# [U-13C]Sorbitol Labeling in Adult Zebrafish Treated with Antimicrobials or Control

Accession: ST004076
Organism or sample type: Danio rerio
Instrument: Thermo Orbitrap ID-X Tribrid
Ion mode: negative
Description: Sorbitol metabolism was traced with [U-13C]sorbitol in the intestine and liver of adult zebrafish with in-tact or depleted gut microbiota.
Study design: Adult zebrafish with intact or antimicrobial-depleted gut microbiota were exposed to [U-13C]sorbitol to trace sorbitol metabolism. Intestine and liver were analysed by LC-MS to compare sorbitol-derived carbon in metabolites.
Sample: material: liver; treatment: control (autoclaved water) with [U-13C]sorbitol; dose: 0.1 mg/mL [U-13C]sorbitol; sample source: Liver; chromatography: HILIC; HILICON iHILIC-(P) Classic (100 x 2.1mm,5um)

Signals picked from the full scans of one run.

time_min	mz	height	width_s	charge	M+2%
13.67	464.931	3.0e3	9	-	-
13.68	305.024	5.3e4	9	1	-
13.68	224.023	1.3e4	10	-	-
13.68	306.027	4.6e3	10	-	-
13.68	116.072	4.0e3	13	-	-
13.68	398.903	3.2e3	6	-	-
13.68	344.959	3.2e3	3	-	-
13.68	280.946	3.1e3	8	-	-
13.69	174.953	3.4e4	3	-	-
13.69	387.027	7.8e3	9	-	-
13.69	174.946	6.2e3	8	-	-
13.70	96.961	1.6e4	2	-	-
13.70	300.924	1.4e4	11	-	-
13.70	142.996	1.0e4	15	-	-
13.70	345.016	7.4e3	9	-	-
13.70	73.030	7.0e3	3	-	-
13.70	442.949	6.1e3	9	-	-
13.70	106.041	3.1e3	1	-	-
13.71	360.946	3.2e4	11	1	-
13.71	394.885	3.1e4	16	-	-
13.71	263.013	1.8e4	10	-	-
13.71	382.927	6.9e3	11	-	-
13.71	125.900	6.1e3	4	-	-
13.71	143.021	6.6e4	14	1	-
13.71	196.944	1.5e4	14	-	-
13.71	321.000	7.9e3	5	-	-
13.71	82.003	3.3e3	12	-	-
13.72	181.010	5.3e4	11	1	-
13.72	127.001	1.7e4	14	-	-
13.72	263.015	1.5e4	6	-	-
13.72	158.990	9.1e3	7	-	-
13.72	498.871	5.3e3	11	-	-
13.73	87.009	3.2e3	7	-	-
13.74	146.966	1.1e4	10	-	-
13.75	78.959	4.5e4	2	-	-
13.75	141.026	1.4e4	6	-	-
13.75	246.981	8.5e3	11	-	-
13.75	96.970	7.1e3	6	-	-
13.75	141.033	3.8e3	6	-	-
13.76	174.953	3.3e4	3	-	-
13.76	246.983	5.8e3	11	-	-
13.76	198.945	3.2e3	7	-	-
13.76	328.985	3.5e3	10	-	-
13.76	157.125	3.0e3	6	-	-
13.77	78.959	5.6e4	2	-	-
13.77	292.927	3.6e3	9	-	-
13.79	174.947	5.3e3	3	-	-
13.80	142.024	3.1e3	9	-	-
13.81	611.146	4.0e3	8	1	-
13.81	305.072	3.0e3	7	-	-
13.82	174.952	3.8e4	7	-	-
13.83	305.069	6.0e3	8	-	-
13.86	99.007	8.2e4	5	-	-
13.86	94.981	4.1e3	7	-	-
13.89	99.007	7.3e4	7	-	-
13.89	78.959	5.2e4	9	-	-
13.89	293.179	3.4e3	9	-	-
13.91	174.961	8.5e4	5	-	-
13.91	156.950	9.6e3	14	-	-
13.93	101.025	4.4e3	8	-	-
13.94	223.022	7.4e3	5	-	-
13.94	103.041	6.7e3	2	-	-
13.94	116.072	3.8e3	5	-	-
13.95	175.961	9.7e3	7	-	-
13.96	174.952	3.1e4	4	-	-
13.96	125.900	2.2e4	4	-	-
13.96	174.943	5.6e3	5	-	-
13.96	154.966	4.0e3	10	-	-
14.00	125.900	2.5e4	4	-	-
14.00	166.975	1.3e4	5	1	-
14.00	174.971	3.9e3	13	-	-
14.01	78.959	7.3e4	9	-	-
14.01	174.952	2.9e4	7	-	-
14.01	83.025	1.3e4	14	-	-
14.01	132.868	4.2e3	18	-	-
14.02	156.950	8.0e3	14	-	-
14.03	68.996	2.3e4	7	-	-
14.03	173.424	3.2e3	18	-	-
14.04	78.959	6.8e4	3	-	-
14.04	120.038	8.4e3	11	-	-
14.04	141.013	5.1e3	3	-	-
14.06	112.052	4.7e3	5	-	-
14.06	121.031	3.5e3	2	-	-
14.07	78.959	6.2e4	5	-	-
14.07	94.981	2.0e4	12	-	-
14.07	243.012	3.2e3	5	-	-
14.10	202.079	2.5e4	3	-	-
14.10	68.996	7.4e3	4	-	-
14.10	127.016	3.5e3	11	-	-
14.10	134.866	3.1e3	13	-	-
14.11	143.035	3.6e3	4	-	-
14.11	88.988	3.1e3	36	-	-
14.11	173.424	3.1e3	5	-	-
14.12	78.959	8.5e3	5	-	-
14.14	78.959	5.5e4	5	-	-
14.15	141.014	6.9e3	6	-	-
14.15	116.935	4.4e3	8	-	-
14.17	89.025	8.8e4	3	1	-
14.18	175.030	3.2e3	11	-	-
14.19	123.902	9.2e4	24	-	-
14.19	125.900	3.8e4	11	-	-
14.19	174.951	1.5e4	5	-	-
14.19	156.948	8.1e3	5	-	-
14.20	118.993	4.8e3	6	-	-
14.20	604.071	4.7e3	9	1	-
14.21	78.959	5.4e4	5	-	-
14.21	212.914	3.3e3	5	-	-
14.22	75.009	4.1e3	16	-	-
14.22	278.944	4.0e3	4	-	-
14.23	116.072	4.0e3	2	-	-
14.26	442.018	1.2e4	9	1	-
14.26	121.031	4.2e3	18	-	-
14.26	156.942	4.0e3	6	-	-
14.29	78.959	4.9e4	11	-	-
14.30	99.007	7.7e3	3	-	-
14.30	174.970	3.5e3	7	-	-
14.31	201.027	5.9e3	4	-	-
14.31	157.124	3.5e3	13	-	-
14.32	89.025	8.6e4	5	-	-
14.32	174.973	3.4e3	5	-	-
14.33	125.900	4.0e4	13	-	-
14.33	78.959	9.9e3	3	-	-
14.33	73.030	3.7e3	3	-	-
14.34	275.017	1.4e4	9	1	-
14.34	88.041	3.6e3	9	-	-
14.35	174.951	1.4e4	7	-	-
14.36	283.266	4.0e3	3	-	-
14.38	243.012	3.4e3	18	-	-
14.40	278.943	4.1e3	7	-	-
14.42	89.025	9.8e4	17	-	-
14.42	143.035	4.1e3	4	-	-
14.42	173.424	3.2e3	11	-	-
14.45	101.025	5.5e3	5	-	-
14.47	121.031	3.6e3	8	-	-
14.48	111.009	8.1e3	10	1	-
14.49	117.020	5.7e3	9	-	-
14.50	174.961	5.7e4	25	-	-
14.50	192.023	8.7e3	8	-	-
14.53	89.025	9.0e4	2	-	-
14.53	174.952	2.5e4	8	-	-
14.53	115.041	3.9e3	10	-	-
14.54	120.038	5.5e3	4	-	-
14.55	155.002	8.3e4	51	-	-
14.55	304.061	4.0e3	8	-	-
14.56	112.052	4.5e3	5	-	-
14.57	116.934	8.7e3	41	-	-
14.57	174.966	5.0e3	10	-	-
14.57	243.011	4.0e3	13	-	-
14.59	174.953	2.2e4	5	-	-
14.59	482.962	1.3e4	7	1	-
14.59	278.943	4.0e3	5	-	-
14.59	121.031	3.2e3	11	-	-
14.60	78.959	6.0e4	7	-	-
14.60	125.900	3.8e4	15	-	-
14.62	117.020	4.9e3	4	-	-
14.62	87.009	3.8e3	4	-	-
14.65	78.959	4.9e4	2	-	-
14.65	174.971	3.4e3	8	-	-
14.66	174.944	3.1e3	8	-	-
14.66	176.937	3.0e3	7	-	-
14.67	75.009	3.6e3	2	-	-
14.67	99.020	3.0e3	11	-	-
14.68	78.959	4.6e4	5	-	-
14.68	120.038	1.0e4	3	-	-
14.69	174.968	3.0e3	2	-	-
14.70	125.900	4.1e4	10	-	-
14.71	87.009	3.7e3	5	-	-
14.71	173.424	3.2e3	11	-	-
14.72	129.056	4.0e3	5	-	-
14.72	174.969	3.3e3	8	-	-
14.73	174.952	2.1e4	7	-	-
14.74	121.031	5.5e3	18	-	-
14.75	99.007	3.8e3	2	-	-
14.80	125.900	3.2e4	2	-	-
14.80	371.538	4.7e3	9	2	-
14.80	256.949	4.3e3	15	-	-
14.80	147.030	3.3e3	15	-	-
14.81	78.959	3.8e4	4	-	-
14.81	272.926	3.3e3	5	-	-
14.85	141.013	3.6e3	4	-	-
14.86	174.951	8.5e3	7	-	-
14.86	134.866	3.1e3	8	-	-
14.87	141.014	3.5e3	4	-	-
14.88	132.868	4.9e3	88	-	-
14.89	174.991	3.2e3	10	-	-
14.90	125.900	4.4e4	10	-	-
14.91	123.902	1.0e5	54	-	-
14.91	114.936	3.3e4	47	-	-
14.91	112.999	8.1e3	11	-	-
14.92	145.098	5.9e4	13	1	-
14.92	78.959	3.9e4	8	-	-
14.92	174.952	2.0e4	4	-	-
14.92	248.975	3.1e3	14	-	-
14.94	201.027	4.6e3	17	-	-
14.95	130.087	1.9e4	87	-	-
14.95	76.970	3.1e3	51	-	-
14.96	174.967	4.0e3	8	-	-
14.97	174.952	2.0e4	4	-	-
14.97	141.014	4.2e3	8	-	-
14.98	94.981	3.9e4	4	-	-
14.98	101.025	8.1e3	5	-	-
15.02	78.959	4.3e4	6	-	-
15.03	120.038	1.4e4	5	1	-
15.04	89.025	9.8e4	4	-	-
15.05	155.002	9.1e4	28	1	-
15.05	117.019	8.9e3	128	-	-
15.06	99.008	3.6e3	4	-	-
15.06	147.030	3.5e3	7	-	-
15.06	112.052	3.2e3	10	-	-
15.06	173.423	3.1e3	13	-	-
15.07	78.959	4.4e4	4	-	-
15.07	125.900	3.6e4	3	-	-
15.08	121.032	3.2e3	6	-	-
15.10	174.965	7.7e3	3	-	-
15.10	174.945	3.6e3	4	-	-
15.11	88.004	3.4e3	10	-	-
15.16	201.027	3.6e3	4	-	-
15.17	125.900	3.4e4	3	-	-
15.17	191.019	8.5e3	11	-	-
15.19	173.105	3.7e4	13	1	-
15.19	101.024	1.3e4	31	-	-
15.20	120.038	1.5e4	9	-	-
15.22	141.020	1.1e4	62	-	-
15.23	89.025	1.0e5	4	-	-
15.24	174.951	1.4e4	7	-	-
15.24	113.000	3.3e3	5	-	-
15.25	114.936	3.4e4	22	-	-
15.25	283.266	3.6e3	7	-	-
15.26	338.989	8.4e3	10	-	-
15.27	174.952	1.9e4	3	-	-
15.27	174.943	3.1e3	12	-	-
15.28	96.970	2.8e4	188	-	-
15.29	142.020	2.0e4	59	-	-
15.32	88.040	6.2e3	78	-	-
15.32	151.043	3.7e3	12	-	-
15.33	78.959	3.1e4	3	-	-
15.34	125.900	3.9e4	2	1	-
15.34	111.020	3.2e3	11	-	-
15.35	121.031	6.2e3	16	-	-
15.35	243.011	4.4e3	11	-	-
15.36	202.026	3.2e3	4	-	-
15.37	78.959	3.7e4	11	-	-
15.38	89.025	1.1e5	3	-	-
15.40	73.030	8.2e3	4	-	-
15.41	174.952	1.4e4	5	-	-
15.44	78.958	5.2e3	4	-	-
15.45	94.981	4.4e4	42	-	-
15.45	82.041	4.1e3	4	-	-
15.45	272.926	3.2e3	4	-	-
15.47	120.038	1.7e4	3	-	-
15.50	174.952	1.6e4	4	-	-
15.52	201.026	4.9e3	5	-	-
15.52	128.036	3.7e3	2	-	-
15.52	99.007	3.4e3	4	-	-
15.53	174.991	3.2e3	18	-	-
15.53	147.030	3.2e3	8	-	-
15.56	125.900	4.1e4	14	-	-
15.57	173.424	3.2e3	20	-	-
15.59	78.959	3.4e4	11	-	-
15.59	68.996	3.3e4	4	-	-
15.59	121.031	6.0e3	10	1	-
15.59	176.935	5.0e3	105	-	-
15.60	155.002	9.3e4	20	1	-
15.60	114.936	3.8e4	30	-	-
15.61	134.866	4.0e3	7	-	-
15.61	147.030	3.7e3	27	-	-
15.62	82.041	3.3e3	10	-	-
15.63	174.952	1.5e4	5	-	-
15.65	89.025	1.1e5	2	-	-
15.67	106.041	4.1e3	11	-	-
15.68	256.902	5.6e3	47	-	-
15.69	94.981	3.8e4	5	-	-
15.69	174.952	1.8e4	8	-	-
15.69	87.003	3.6e3	21	-	-
15.70	119.037	1.2e4	21	-	-
15.70	113.000	4.1e3	10	-	-
15.71	89.024	1.1e5	3	-	-
15.74	120.038	1.6e4	5	-	-
15.75	112.052	4.1e3	5	-	-
15.75	121.031	4.1e3	11	-	-
15.75	521.983	3.9e3	7	1	-
15.78	78.959	4.4e4	4	-	-
15.78	75.009	4.8e3	5	-	-
15.79	125.900	4.0e4	7	-	-
15.79	130.087	1.9e4	29	-	-
15.79	99.007	3.2e3	3	-	-
15.80	120.038	1.4e4	3	1	7
15.82	141.020	9.6e3	23	-	-
15.83	78.959	4.7e4	14	-	-
15.85	89.025	1.0e5	4	-	-
15.85	125.900	4.2e4	4	1	6
15.86	174.952	2.0e4	5	-	-
15.87	402.995	1.1e4	9	1	-
15.87	175.024	4.1e3	10	-	-
15.88	579.027	6.6e4	8	1	4
15.88	289.010	1.2e4	9	2	-
15.88	243.011	4.2e3	5	-	-
15.90	121.031	5.6e3	17	-	-
15.91	182.989	1.0e5	10	-	-
15.92	68.996	3.9e4	5	-	-
15.93	116.072	6.0e3	5	-	-
15.93	112.052	5.1e3	4	-	-
15.94	125.900	4.1e4	5	-	-
15.94	112.999	5.6e3	2	-	-
15.96	78.959	2.3e4	5	-	-
15.97	125.900	3.0e4	5	-	-
15.98	182.989	1.0e5	7	-	-
15.98	99.007	4.0e3	3	-	-
16.03	256.948	4.0e3	4	-	-
16.04	119.037	1.1e4	13	-	-
16.04	119.032	3.7e3	3	-	-
16.04	202.026	3.7e3	8	-	-
16.05	120.038	2.1e4	8	-	-
16.05	201.027	5.0e3	13	-	-
16.05	121.031	4.7e3	10	-	-
16.05	151.043	3.3e3	4	-	-
16.07	123.902	9.9e4	18	-	-
16.07	68.996	4.4e4	18	-	-
16.09	125.900	3.8e4	6	-	-
16.09	78.959	2.9e4	2	-	-
16.09	120.038	1.6e4	5	-	-
16.09	88.041	3.1e3	7	-	-
16.10	182.989	1.0e5	10	-	-
16.10	101.061	3.4e3	4	-	-
16.12	78.959	2.9e4	4	-	-
16.13	113.000	3.8e3	5	-	-
16.14	119.037	1.1e4	19	-	-
16.14	174.992	3.3e3	4	-	-
16.14	99.020	3.0e3	5	-	-
16.15	201.027	4.4e3	11	-	-
16.15	173.423	3.0e3	24	-	-
16.21	174.952	1.6e4	4	-	-
16.22	112.938	4.3e3	5	-	-
16.24	182.989	9.3e4	4	-	-
16.24	75.009	1.1e4	50	-	-
16.24	173.424	3.1e3	7	-	-
16.25	174.952	1.7e4	2	-	-
16.25	82.041	3.6e3	20	-	-
16.26	78.959	3.2e4	10	-	-
16.28	182.989	9.9e4	6	-	-
16.30	125.900	4.3e4	13	-	-
16.30	115.041	3.4e3	2	-	-
16.31	76.970	3.5e3	36	-	-
16.34	83.025	2.5e4	106	-	-
16.35	120.039	1.5e4	5	-	-
16.35	112.051	1.0e4	106	-	-
16.35	128.036	4.5e3	5	-	-
16.35	174.966	3.9e3	16	-	-
16.36	174.952	1.4e4	7	-	-
16.38	116.072	1.1e4	92	-	-
16.41	82.041	6.4e3	41	-	-
16.44	182.989	9.4e4	15	-	-
16.44	142.020	1.7e4	128	-	-
16.45	174.991	4.4e3	28	-	-
16.47	78.959	3.3e4	11	-	-
16.48	114.019	3.0e3	23	-	-
16.49	174.952	1.6e4	6	-	-
16.51	88.004	5.0e3	91	-	-
16.51	151.043	3.3e3	28	-	-
16.51	127.898	3.0e3	6	-	-
16.55	174.952	1.6e4	8	-	-
16.55	119.032	3.1e3	4	-	-
16.59	68.996	4.8e4	27	-	-
16.59	103.040	2.9e4	91	-	-
16.59	121.031	5.9e3	3	1	-
16.59	99.007	4.6e3	3	-	-
16.60	78.959	3.0e4	7	-	-
16.60	120.038	2.2e4	21	-	-
16.63	78.959	3.1e4	2	-	-
16.64	94.981	4.6e4	70	-	-
16.65	88.004	5.4e3	31	-	-
16.66	78.959	2.7e4	7	-	-
16.66	173.423	3.2e3	19	-	-
16.67	234.923	3.3e3	157	-	-
16.68	115.040	4.2e3	4	-	-
16.69	89.025	1.1e5	2	-	-
16.70	78.959	2.8e4	4	-	-
16.71	151.043	3.1e3	28	-	-
16.72	120.038	1.8e4	5	-	-
16.73	68.996	4.3e4	3	-	-
16.73	118.993	1.4e4	23	-	-
16.74	201.027	3.5e3	4	-	-
16.75	182.989	9.5e4	10	-	-
16.77	99.007	6.9e3	7	-	-
16.79	68.996	3.4e4	4	-	-
16.79	78.959	2.9e4	7	-	-
16.79	256.948	3.8e3	5	-	-
16.80	125.900	4.0e4	7	-	-
16.80	116.035	3.1e3	69	-	-
16.82	121.031	5.9e3	11	-	-
16.84	78.959	2.7e4	3	-	-
16.87	272.926	3.3e3	4	-	-
16.88	121.031	5.9e3	15	-	-
16.88	173.423	3.1e3	17	-	-
16.90	174.952	1.4e4	2	-	-
16.94	78.959	2.6e4	4	-	-
16.94	256.949	3.5e3	8	-	-
16.95	121.031	4.9e3	4	1	-
16.95	113.989	3.2e3	8	-	-
16.96	174.952	1.5e4	6	-	-
